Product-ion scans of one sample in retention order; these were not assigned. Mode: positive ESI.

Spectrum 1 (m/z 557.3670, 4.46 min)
286.1820:100 270.1873:88 272.2037:70 288.1999:50 271.1966:23 273.2088:22 202.0835:11 159.0761:10 198.0894:9 287.1717:8 298.2281:8 410.8354:8 186.1026:7 276.1578:7 284.2023:6 185.0959:5

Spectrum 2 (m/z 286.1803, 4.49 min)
286.1823:100 159.0691:65 198.0922:55 184.0762:47 175.0636:26 162.0576:19 185.0810:19 183.0691:18 172.0768:17 158.0618:12 186.0818:11 176.0699:10 188.0701:10 199.0961:10 174.0554:8 212.1069:8 147.0676:8 146.0612:8 240.1404:6 160.0753:6 171.0698:5 173.0814:5

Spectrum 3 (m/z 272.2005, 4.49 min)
272.2030:100 270.1869:41 159.0689:32 184.0769:23 172.0758:19 185.0823:13 160.0723:6 175.0621:6 186.0883:6 168.0811:4 173.0829:4 188.0681:2 198.0893:2

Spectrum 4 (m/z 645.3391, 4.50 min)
353.2300:100 315.1067:24 499.2960:21 503.2569:11 169.0517:10 355.2339:10 189.0444:9 247.0647:9 499.4320:9 619.3986:9 211.1350:9 371.1584:9 316.1100:9 475.2198:8 329.1682:8 313.2785:8 229.1474:7 353.8536:7 478.1958:7 289.0041:7 333.1119:7 229.0702:6

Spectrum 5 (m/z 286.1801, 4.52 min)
286.1825:100 159.0692:62 198.0915:55 175.0632:39 184.0765:37 172.0752:26 162.0563:20 158.0580:17 284.2025:15 185.0831:13 199.0963:13 183.0684:12 212.1075:11 240.1382:11 160.0720:9 146.0587:8 188.0701:8 186.0825:8 226.1235:7 156.0828:5 130.0674:4 174.0563:4

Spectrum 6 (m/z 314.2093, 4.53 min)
314.2104:100 159.0674:45 172.0744:33 175.0598:24 184.0762:19 185.0890:15 212.1070:13 160.0762:12 174.0570:11 216.1031:11 176.0682:10 196.0817:10 296.2011:10 227.1256:9 106.0649:8 202.0899:8 158.0567:7 183.0716:7 312.1915:7 146.0622:7 217.0794:6 120.0464:6

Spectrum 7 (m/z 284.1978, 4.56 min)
284.1981:100 198.0900:85 159.0698:83 175.0612:71 186.0583:60 184.0769:58 172.0749:39 188.0697:32 199.0928:24 174.0565:23 158.0593:17 185.0818:16 214.0897:16 254.1477:15 168.0832:15 212.0948:14 130.0661:14 156.0799:12 146.0568:11 240.1446:11 162.0564:10 183.0679:10

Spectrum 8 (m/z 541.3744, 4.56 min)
272.2022:100 270.1867:55 273.2072:14 271.1871:10

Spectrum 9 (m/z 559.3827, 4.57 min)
272.2002:100 288.1979:54 270.1852:23 289.1988:17 273.2064:14 271.1910:12 286.1813:4

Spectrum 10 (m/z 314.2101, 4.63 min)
314.2131:100 159.0695:52 172.0761:28 175.0627:18 184.0756:17 160.0736:16 176.0693:13 162.0586:12 296.1997:11 212.1077:9 174.0570:9 188.0732:9 146.0589:8 216.1012:8 198.0910:7 196.0806:7 186.0927:7 185.0801:6 202.0879:6 210.0946:5 158.0604:5 200.1026:4

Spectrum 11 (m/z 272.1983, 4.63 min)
272.2018:100 159.0706:40 185.0854:31 270.1883:27 184.0748:26 172.0768:22 186.0583:17 175.0625:10 146.0647:6 214.1255:5 160.0651:5 188.0685:5 198.0958:5 173.0887:5 200.1073:5 187.0610:4 214.0585:4 244.1778:4 170.0560:3 145.0497:3 158.0647:3 258.1573:3

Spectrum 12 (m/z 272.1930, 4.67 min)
159.0676:100 186.0540:93 270.1906:77 185.0827:59 175.0634:48 184.0774:44 172.0792:36 188.0674:21 200.0707:19 104.0462:17 160.0809:17 173.0821:17 161.0437:15 187.0777:15 203.0360:14 198.0893:12 201.0789:12 170.0643:11 242.1203:11 129.0723:10 130.0591:10 167.0768:10

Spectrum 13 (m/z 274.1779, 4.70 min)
274.1813:100 175.0640:72 272.1895:39 188.0770:21 146.0569:16 186.0547:15 160.0710:11 178.0440:8 248.0172:8 89.0575:7 249.8979:7 148.0743:7 189.0742:7 172.0767:6 174.0606:6 161.1001:6 202.1127:6 242.1598:5 71.0805:5 184.0646:5 201.0900:5 187.0601:5

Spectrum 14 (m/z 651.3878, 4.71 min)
153.1288:100 171.1398:72 135.1165:30 189.1495:14 172.1470:14 129.0577:10 531.5997:8 97.0613:6 109.0993:6 136.1251:6 95.0747:6 121.0962:6 154.1315:5 181.0932:5 321.0198:5 111.1191:5 147.0632:5 273.1364:5 125.0987:5 130.1316:5 155.1293:5 154.0515:5

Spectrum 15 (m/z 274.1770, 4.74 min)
175.0639:100 272.1964:61 186.0583:37 188.0760:22 147.0661:19 202.0867:17 176.0747:16 173.1033:12 159.0713:11 189.0794:10 231.1004:9 132.0656:9 146.0538:8 256.1638:8 148.0743:7 258.1571:7 174.0438:6 172.0771:6 214.0437:6

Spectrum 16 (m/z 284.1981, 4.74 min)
186.0560:100 175.0645:36 146.0611:17 184.0761:14 200.0729:13 174.0539:10 188.0703:9 189.0774:7 185.0856:7 160.0421:7 159.0675:6 187.0547:6 201.0818:6 172.0816:6 128.0460:6 196.0847:5

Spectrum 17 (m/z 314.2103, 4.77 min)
314.2125:100 159.0702:42 184.0766:34 175.0627:18 172.0782:17 188.0716:16 162.0563:13 160.0739:12 198.0920:12 158.0640:12 196.0758:12 185.0829:10 174.0543:9 176.0724:9 216.1072:8 186.0875:7 183.0684:6 199.0964:5 210.0944:5 146.0623:5 202.0879:5 296.2066:4

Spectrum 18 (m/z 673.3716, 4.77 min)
381.2614:100 315.1076:52 527.3217:28 503.2407:18 382.2682:12 263.0416:11 504.2577:11 211.1349:10 253.1429:7 316.1103:7 528.3106:7 409.1700:5 158.0565:5 225.0265:5 147.0677:5 450.9546:5 224.0809:5 447.1860:5 479.2693:5 187.0340:5 272.9468:5 295.0929:5

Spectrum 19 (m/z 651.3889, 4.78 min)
153.1286:100 171.1404:68 189.1501:19 135.1192:14 85.0273:9 275.1077:8 239.0967:7 257.1052:7 111.1149:7 201.0757:6 71.0161:5 97.0647:5 107.0937:5 276.1046:5 277.3451:5 214.0903:5

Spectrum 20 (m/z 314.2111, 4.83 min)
314.2133:100 159.0690:60 172.0779:26 184.0754:19 162.0555:15 175.0637:13 158.0619:11 160.0736:11 198.0909:11 173.0793:11 176.0706:9 188.0751:9 174.0566:9 202.0853:7 186.0927:7 130.0689:7 216.1054:6 296.1970:6 312.2310:6 183.0667:5 146.0601:5 210.0907:5

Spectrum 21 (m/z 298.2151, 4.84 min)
298.2184:100 159.0706:38 296.2018:37 172.0759:32 210.0958:16 184.0740:14 185.0848:13 224.1075:10 173.0816:10 186.0937:8 175.0693:8 183.0693:7 160.0678:6 196.0710:5 198.0951:5 146.0593:4 225.1221:4 211.1024:4 228.1400:4 144.0838:3 91.0475:3 158.0565:3

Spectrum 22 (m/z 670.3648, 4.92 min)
315.1058:100 381.2606:73 503.2491:42 527.3146:22 357.1849:22 221.1140:18 391.1672:18 171.1402:17 147.0679:15 211.1284:12 331.1358:12 153.1295:11 382.2664:11 528.3212:11 135.1157:11 317.1166:11 190.1503:11 158.9957:10 263.0485:10 333.1200:10 305.1258:9 203.0269:9

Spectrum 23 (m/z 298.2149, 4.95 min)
298.2187:100 159.0699:33 184.0759:31 185.0829:16 172.0773:16 186.0917:9 296.2037:8 212.1085:5 173.0817:5 199.0953:4 183.0655:3 211.1028:3 168.0821:3 175.0588:2 120.0464:2 188.0816:2 160.0727:2 123.1247:2 145.0495:1 144.0839:1 210.0946:1 187.0930:1

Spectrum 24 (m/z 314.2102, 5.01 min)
314.2135:100 175.0616:32 159.0684:30 188.0725:20 312.2281:15 172.0756:14 162.0552:12 184.0737:11 198.0932:9 146.0616:8 176.0667:7 174.0561:7 189.0759:5 161.0438:4 160.0746:4 186.0679:4 202.0909:4 226.1279:3 147.0732:3 158.0648:3 148.0733:3 200.0962:3

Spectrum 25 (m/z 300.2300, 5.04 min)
300.2325:100 298.2176:55 159.0695:23 184.0760:20 172.0744:18 185.0827:17 175.0630:7 186.0915:5 168.0862:4 173.0838:3 160.0765:3 214.1280:2

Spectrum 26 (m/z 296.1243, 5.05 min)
184.0781:100 185.0835:34 168.0853:32 159.0711:30 172.0793:19 186.0894:13 51.9299:9 251.1292:9 167.0851:8 100.0161:8 155.0898:8 229.0993:7 130.0664:7 246.1240:7

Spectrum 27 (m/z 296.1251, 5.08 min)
184.0772:100 185.0827:57 159.0660:39 172.0750:34 168.0830:32 186.0897:13 198.0890:12 166.0648:8 174.0942:7 145.0495:6 197.0767:6 178.0950:5 228.1352:5 246.1136:5 270.1214:5 155.0737:5 197.9994:5 221.1138:5 210.0987:4 212.0991:4

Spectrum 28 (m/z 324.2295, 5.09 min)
172.0760:100 324.2316:66 185.0864:52 184.0764:45 183.0698:27 159.0733:24 170.0691:23 160.0818:18 212.0944:16 198.0919:16 101.0833:15 182.1036:15 188.0815:15 163.0476:14 148.0200:14 85.0319:13 178.0354:12 190.0359:12 144.0456:12 231.0616:11 199.1042:10 211.1070:10

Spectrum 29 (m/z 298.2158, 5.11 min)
298.2179:100 184.0763:42 159.0686:38 185.0833:23 172.0766:21 186.0907:12 168.0830:8 198.0919:5 173.0818:4 160.0684:2

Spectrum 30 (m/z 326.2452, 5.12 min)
326.2497:100 324.2355:39 172.0780:38 198.0900:26 184.0758:15 190.0319:15 159.0701:15 173.0821:12 185.0830:11 186.0868:10 176.0711:5 88.0199:5 161.0758:5 224.1095:5 226.0891:5 146.0410:5 171.0714:5 214.1089:4 137.0114:4 158.0565:4 94.0643:4 191.0301:4

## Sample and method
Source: Pseudomonas aeruginosa
Acquired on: microTOF LC
Study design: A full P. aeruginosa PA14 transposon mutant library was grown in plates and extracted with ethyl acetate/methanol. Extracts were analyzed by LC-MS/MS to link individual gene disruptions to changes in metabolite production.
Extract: ethyl acetate/methanol
Genotype: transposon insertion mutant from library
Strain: PA14
Study: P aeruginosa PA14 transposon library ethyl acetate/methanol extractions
